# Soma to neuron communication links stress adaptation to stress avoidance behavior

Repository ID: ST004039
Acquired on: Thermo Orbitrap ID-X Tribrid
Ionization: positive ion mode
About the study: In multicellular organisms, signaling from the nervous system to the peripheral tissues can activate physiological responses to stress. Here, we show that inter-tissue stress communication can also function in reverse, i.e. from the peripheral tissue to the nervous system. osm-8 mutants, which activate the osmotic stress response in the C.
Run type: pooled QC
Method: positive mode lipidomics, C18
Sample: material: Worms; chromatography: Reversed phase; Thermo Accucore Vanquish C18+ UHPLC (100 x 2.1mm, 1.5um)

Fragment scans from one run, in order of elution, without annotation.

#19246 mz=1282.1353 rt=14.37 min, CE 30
peaks <- data.frame(mz_array = c(156.367, 173.081, 174.085, 220.917, 228.695),
  intensity_array = c(171, 1000, 232, 184, 198))

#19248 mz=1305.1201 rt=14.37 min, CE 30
peaks <- data.frame(mz_array = c(340.360, 495.266, 496.268, 551.330, 552.335, 607.392, 608.394, 663.433, 663.557, 664.560, 665.565),
  intensity_array = c(34, 139, 96, 141, 107, 199, 157, 63, 1000, 889, 42))

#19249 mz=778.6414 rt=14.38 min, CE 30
peaks <- data.frame(mz_array = c(86.097, 122.909, 184.073, 185.076, 186.078),
  intensity_array = c(50, 41, 1000, 312, 339))

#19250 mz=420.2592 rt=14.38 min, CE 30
peaks <- data.frame(mz_array = c(66.162, 70.196, 291.361),
  intensity_array = c(892, 903, 1000))

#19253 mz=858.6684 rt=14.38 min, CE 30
peaks <- data.frame(mz_array = c(146.982, 184.073, 603.540, 675.531, 676.533, 799.525),
  intensity_array = c(245, 1000, 180, 572, 114, 193))

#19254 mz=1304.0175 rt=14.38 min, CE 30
peaks <- data.frame(mz_array = c(495.267, 496.272, 551.328, 552.335, 607.386, 608.395, 663.555, 664.561, 665.568, 891.615, 975.392),
  intensity_array = c(90, 125, 84, 110, 87, 150, 755, 1000, 363, 74, 69))

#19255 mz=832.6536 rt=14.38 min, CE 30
peaks <- data.frame(mz_array = c(111.922, 184.073, 375.731, 508.311, 566.049, 597.692, 621.786),
  intensity_array = c(60, 1000, 65, 77, 80, 73, 71))

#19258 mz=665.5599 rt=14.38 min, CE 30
peaks <- data.frame(mz_array = c(73.951, 87.072, 109.036, 135.079, 311.934, 384.142, 393.844, 439.203, 440.205, 441.209, 495.268, 496.270, 497.272, 498.277, 552.329, 553.336, 604.548, 605.540, 608.388, 609.397, 610.405, 665.563),
  intensity_array = c(60, 34, 33, 31, 32, 39, 36, 67, 177, 190, 133, 545, 847, 43, 266, 564, 34, 43, 75, 274, 43, 1000))

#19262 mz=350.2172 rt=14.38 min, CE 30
peaks <- data.frame(mz_array = c(64.515, 68.297, 94.303, 114.540, 119.232, 150.916),
  intensity_array = c(1000, 913, 891, 936, 935, 872))

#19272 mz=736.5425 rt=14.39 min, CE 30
peaks <- data.frame(mz_array = c(85.813, 98.246, 102.442, 105.128, 111.336, 123.861, 357.543, 360.360),
  intensity_array = c(827, 953, 852, 760, 917, 805, 1000, 769))

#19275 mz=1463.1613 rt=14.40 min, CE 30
peaks <- data.frame(mz_array = c(184.074, 241.087, 370.761, 639.536, 640.537, 763.529, 822.597, 889.356),
  intensity_array = c(1000, 420, 383, 888, 729, 595, 558, 429))

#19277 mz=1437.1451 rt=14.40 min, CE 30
peaks <- data.frame(mz_array = c(261.029, 322.862, 502.967, 577.525, 591.550, 613.527, 737.516, 796.584, 923.946),
  intensity_array = c(209, 250, 207, 244, 221, 549, 627, 1000, 244))

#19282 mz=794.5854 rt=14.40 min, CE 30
peaks <- data.frame(mz_array = c(96.905, 131.119, 132.138, 184.074),
  intensity_array = c(121, 163, 1000, 280))

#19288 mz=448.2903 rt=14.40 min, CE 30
peaks <- data.frame(mz_array = c(88.112, 97.065, 141.948, 386.367),
  intensity_array = c(1000, 305, 337, 332))

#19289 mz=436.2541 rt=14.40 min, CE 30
peaks <- data.frame(mz_array = c(71.086, 95.062, 107.034, 149.023, 167.034, 284.268),
  intensity_array = c(138, 115, 110, 1000, 293, 124))

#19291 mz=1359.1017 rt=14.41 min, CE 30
peaks <- data.frame(mz_array = c(225.069, 577.522, 578.528, 610.723, 952.975, 998.682, 1150.750, 1227.634),
  intensity_array = c(876, 1000, 701, 943, 810, 698, 839, 787))

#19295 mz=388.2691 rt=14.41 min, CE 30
peaks <- data.frame(mz_array = c(75.031, 88.112, 136.991, 309.876),
  intensity_array = c(250, 1000, 277, 257))

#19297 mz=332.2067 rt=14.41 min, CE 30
peaks <- data.frame(mz_array = c(72.890, 81.877, 88.112, 154.140, 219.262),
  intensity_array = c(812, 832, 1000, 721, 761))

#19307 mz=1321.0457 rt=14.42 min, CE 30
peaks <- data.frame(mz_array = c(170.910, 226.445, 699.312),
  intensity_array = c(729, 732, 1000))

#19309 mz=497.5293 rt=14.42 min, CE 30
peaks <- data.frame(mz_array = c(89.059, 137.290, 148.466, 428.443),
  intensity_array = c(1000, 660, 647, 646))

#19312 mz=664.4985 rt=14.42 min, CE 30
peaks <- data.frame(mz_array = c(383.143, 384.145, 439.204, 440.207, 495.265, 496.269, 497.270, 551.328, 552.332, 553.337, 608.395),
  intensity_array = c(32, 37, 149, 230, 421, 1000, 65, 167, 653, 43, 293))

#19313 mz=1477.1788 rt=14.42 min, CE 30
peaks <- data.frame(mz_array = c(981.330, 1152.219, 1179.663),
  intensity_array = c(1000, 996, 898))

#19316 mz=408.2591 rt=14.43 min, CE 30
peaks <- data.frame(mz_array = c(101.060, 128.469, 178.266, 250.299),
  intensity_array = c(1000, 941, 728, 730))

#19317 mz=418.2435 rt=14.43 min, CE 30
peaks <- data.frame(mz_array = c(53.023, 88.112, 110.931, 270.883, 401.491),
  intensity_array = c(946, 1000, 708, 722, 776))

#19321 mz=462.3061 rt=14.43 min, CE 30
peaks <- data.frame(mz_array = c(58.767, 77.766, 88.112, 157.239, 377.360),
  intensity_array = c(480, 464, 1000, 464, 522))

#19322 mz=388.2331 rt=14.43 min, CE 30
peaks <- data.frame(mz_array = c(88.112, 101.095, 135.084, 333.794),
  intensity_array = c(1000, 239, 199, 216))

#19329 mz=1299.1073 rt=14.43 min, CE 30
peaks <- data.frame(mz_array = c(173.081, 193.981, 433.482, 618.723, 951.487),
  intensity_array = c(1000, 536, 481, 450, 476))

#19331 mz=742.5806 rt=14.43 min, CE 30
peaks <- data.frame(mz_array = c(102.127, 184.073, 251.286, 571.548, 622.774, 709.450),
  intensity_array = c(1000, 164, 144, 346, 157, 146))

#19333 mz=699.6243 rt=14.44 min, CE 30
peaks <- data.frame(mz_array = c(88.112, 91.072, 123.080, 184.073, 285.185, 302.282, 357.025, 609.035, 661.952),
  intensity_array = c(1000, 577, 630, 605, 813, 688, 588, 701, 689))

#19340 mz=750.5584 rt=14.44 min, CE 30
peaks <- data.frame(mz_array = c(88.112, 184.074),
  intensity_array = c(1000, 41))

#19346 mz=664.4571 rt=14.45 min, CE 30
peaks <- data.frame(mz_array = c(383.141, 439.203, 440.207, 495.265, 496.269, 497.271, 551.327, 552.332, 607.389, 608.394),
  intensity_array = c(39, 204, 229, 510, 1000, 50, 198, 667, 51, 287))

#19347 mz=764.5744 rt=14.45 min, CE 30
peaks <- data.frame(mz_array = c(102.128, 184.074, 359.259),
  intensity_array = c(1000, 67, 33))

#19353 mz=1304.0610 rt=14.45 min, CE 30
peaks <- data.frame(mz_array = c(529.426, 663.545, 664.502, 833.837),
  intensity_array = c(243, 1000, 293, 241))

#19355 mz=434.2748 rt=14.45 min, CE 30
peaks <- data.frame(mz_array = c(57.070, 71.086, 88.112, 111.117, 171.064, 317.737),
  intensity_array = c(432, 458, 1000, 447, 472, 399))

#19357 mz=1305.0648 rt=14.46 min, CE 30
peaks <- data.frame(mz_array = c(265.884, 335.445, 663.556, 664.553),
  intensity_array = c(472, 476, 1000, 479))

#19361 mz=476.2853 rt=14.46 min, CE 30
peaks <- data.frame(mz_array = c(88.112, 129.901, 192.770, 202.128, 207.755, 463.309),
  intensity_array = c(1000, 450, 488, 515, 522, 518))

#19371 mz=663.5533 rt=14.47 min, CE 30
peaks <- data.frame(mz_array = c(383.140, 439.203, 495.266, 496.270, 551.328, 552.331, 607.391, 608.394),
  intensity_array = c(36, 245, 1000, 127, 550, 106, 207, 48))

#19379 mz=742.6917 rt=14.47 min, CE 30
peaks <- data.frame(mz_array = c(95.880, 102.128, 113.612, 638.005),
  intensity_array = c(959, 1000, 874, 948))

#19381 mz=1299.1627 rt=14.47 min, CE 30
peaks <- data.frame(mz_array = c(154.348, 804.482),
  intensity_array = c(1000, 816))

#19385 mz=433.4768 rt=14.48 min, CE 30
peaks <- data.frame(mz_array = c(57.070, 59.060, 86.014, 87.904, 88.112, 120.906, 121.943, 412.076),
  intensity_array = c(482, 1000, 387, 420, 990, 524, 476, 460))

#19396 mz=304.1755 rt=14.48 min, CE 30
peaks <- data.frame(mz_array = c(54.782, 73.901, 103.577, 180.347, 210.777, 226.634),
  intensity_array = c(896, 922, 1000, 935, 989, 966))

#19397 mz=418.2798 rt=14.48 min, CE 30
peaks <- data.frame(mz_array = c(59.061, 76.877, 88.112, 126.950),
  intensity_array = c(383, 381, 1000, 344))

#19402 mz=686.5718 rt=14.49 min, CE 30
peaks <- data.frame(mz_array = c(105.223, 112.094, 214.301, 224.423, 262.293),
  intensity_array = c(1000, 975, 919, 979, 891))

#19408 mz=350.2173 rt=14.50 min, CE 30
peaks <- data.frame(mz_array = c(52.054, 56.718, 59.404),
  intensity_array = c(841, 923, 1000))

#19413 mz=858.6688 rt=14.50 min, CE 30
peaks <- data.frame(mz_array = c(146.981, 184.073, 185.078, 591.675, 675.531, 690.747, 694.358, 799.544, 800.617),
  intensity_array = c(34, 1000, 32, 32, 46, 38, 37, 36, 45))

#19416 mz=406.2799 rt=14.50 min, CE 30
peaks <- data.frame(mz_array = c(60.457, 78.672, 88.112, 88.278, 104.120, 141.273, 243.396),
  intensity_array = c(570, 518, 1000, 588, 493, 572, 519))

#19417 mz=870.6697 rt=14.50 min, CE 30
peaks <- data.frame(mz_array = c(184.073, 218.604, 231.438, 235.331, 257.152, 812.619),
  intensity_array = c(1000, 52, 47, 52, 60, 61))

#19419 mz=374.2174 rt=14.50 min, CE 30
peaks <- data.frame(mz_array = c(59.061, 88.112, 303.036, 311.050, 342.952),
  intensity_array = c(444, 1000, 491, 457, 487))

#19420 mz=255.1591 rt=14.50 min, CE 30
peaks <- data.frame(mz_array = c(82.915, 93.102, 129.010),
  intensity_array = c(868, 833, 1000))

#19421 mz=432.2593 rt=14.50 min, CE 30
peaks <- data.frame(mz_array = c(88.112, 93.900, 217.943, 245.139, 286.152),
  intensity_array = c(1000, 245, 229, 229, 263))

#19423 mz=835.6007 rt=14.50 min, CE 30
peaks <- data.frame(mz_array = c(146.982, 169.099, 184.073, 398.929, 445.684, 630.555, 651.529, 652.536, 776.534, 830.341, 835.604),
  intensity_array = c(546, 53, 1000, 71, 54, 136, 95, 466, 203, 55, 178))
